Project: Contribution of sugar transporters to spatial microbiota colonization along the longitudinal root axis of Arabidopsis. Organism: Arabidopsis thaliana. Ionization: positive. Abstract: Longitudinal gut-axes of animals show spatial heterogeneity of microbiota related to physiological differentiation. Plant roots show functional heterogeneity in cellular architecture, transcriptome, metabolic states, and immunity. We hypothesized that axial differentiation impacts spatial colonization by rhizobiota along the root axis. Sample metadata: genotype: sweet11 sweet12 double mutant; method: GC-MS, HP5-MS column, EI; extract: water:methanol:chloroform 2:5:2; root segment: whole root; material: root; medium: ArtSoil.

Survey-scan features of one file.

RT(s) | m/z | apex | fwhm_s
684 | 155.1 | 6.5e4 | 3
688 | 73.1 | 8.5e4 | 3
688 | 263.2 | 5.0e5 | 2
688 | 278.2 | 8.1e4 | 2
697 | 221.1 | 9.1e4 | 1
697 | 207.0 | 3.4e4 | 2
701 | 217.1 | 2.6e4 | 2
707 | 383.2 | 2.5e4 | 2
708 | 148.1 | 2.0e5 | 2
708 | 174.1 | 9.3e4 | 2
715 | 159.1 | 9.3e4 | 2
715 | 73.1 | 8.8e4 | 3
715 | 130.0 | 2.5e4 | 2
716 | 116.0 | 3.7e4 | 2
722 | 342.1 | 4.5e4 | 1
722 | 239.0 | 3.1e4 | 2
728 | 142.1 | 2.7e4 | 1
731 | 73.1 | 1.8e5 | 2
731 | 128.1 | 1.3e5 | 2
731 | 156.1 | 9.1e4 | 2
731 | 230.1 | 6.8e4 | 2
731 | 84.0 | 3.8e4 | 2
731 | 129.1 | 2.9e4 | 2
731 | 149.0 | 2.6e4 | 2
731 | 100.0 | 2.6e4 | 2
731 | 246.1 | 6.8e5 | 2
731 | 348.1 | 5.2e4 | 2
731 | 218.1 | 3.4e4 | 2
737 | 218.1 | 7.1e4 | 2
737 | 96.1 | 6.2e4 | 2
737 | 192.1 | 4.6e4 | 2
737 | 61.0 | 4.0e4 | 2
737 | 138.1 | 2.5e4 | 2
740 | 188.1 | 4.8e4 | 2
750 | 355.1 | 4.7e4 | 2
760 | 231.1 | 3.0e5 | 2
760 | 73.1 | 2.8e5 | 2
760 | 116.1 | 2.7e5 | 2
760 | 132.1 | 1.5e5 | 2
760 | 188.1 | 1.4e5 | 2
